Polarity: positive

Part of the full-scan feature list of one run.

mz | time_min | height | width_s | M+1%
187.055 | 1.73 | 5.9e3 | 53 | -
239.969 | 1.73 | 3.4e3 | 4 | -
220.169 | 1.73 | 3.2e3 | 7 | -
216.086 | 1.73 | 2.7e3 | 2 | -
160.987 | 1.74 | 1.3e4 | 153 | -
171.992 | 1.74 | 2.5e3 | 74 | -
146.029 | 1.74 | 2.4e3 | 73 | -
257.979 | 1.75 | 6.9e3 | 3 | -
145.002 | 1.75 | 3.5e3 | 21 | -
273.955 | 1.75 | 1.3e4 | 60 | -
290.944 | 1.76 | 8.8e3 | 134 | -
79.018 | 1.76 | 6.7e3 | 67 | -
129.978 | 1.76 | 3.3e3 | 2 | -
271.916 | 1.76 | 2.4e3 | 6 | -
241.979 | 1.76 | 2.9e3 | 3 | -
275.073 | 1.77 | 6.2e3 | 4 | -
293.074 | 1.77 | 5.9e3 | 4 | 18
375.115 | 1.77 | 4.8e3 | 5 | 18
274.965 | 1.77 | 3.4e3 | 49 | -
134.116 | 1.77 | 1.1e4 | 8 | -
279.910 | 1.78 | 2.4e3 | 1 | -
357.076 | 1.79 | 2.7e3 | 22 | -
239.966 | 1.79 | 4.0e3 | 3 | -
431.144 | 1.79 | 2.5e3 | 2 | -
216.086 | 1.80 | 2.6e3 | 2 | -
431.137 | 1.80 | 2.5e3 | 3 | -
147.989 | 1.80 | 2.4e3 | 79 | -
241.976 | 1.81 | 2.9e3 | 8 | -
334.519 | 1.81 | 2.8e3 | 6 | 26
272.933 | 1.81 | 5.5e3 | 24 | -
636.081 | 1.82 | 3.7e3 | 3 | -
236.999 | 1.83 | 3.3e3 | 4 | -
470.575 | 1.83 | 2.4e3 | 2 | -
246.206 | 1.83 | 5.2e3 | 3 | -
209.092 | 1.83 | 2.5e3 | 3 | -
192.063 | 1.84 | 4.2e3 | 3 | -
301.076 | 1.84 | 2.4e3 | 26 | -
255.942 | 1.85 | 9.4e3 | 5 | -
239.969 | 1.85 | 4.0e3 | 2 | -
100.075 | 1.86 | 2.9e3 | 3 | -
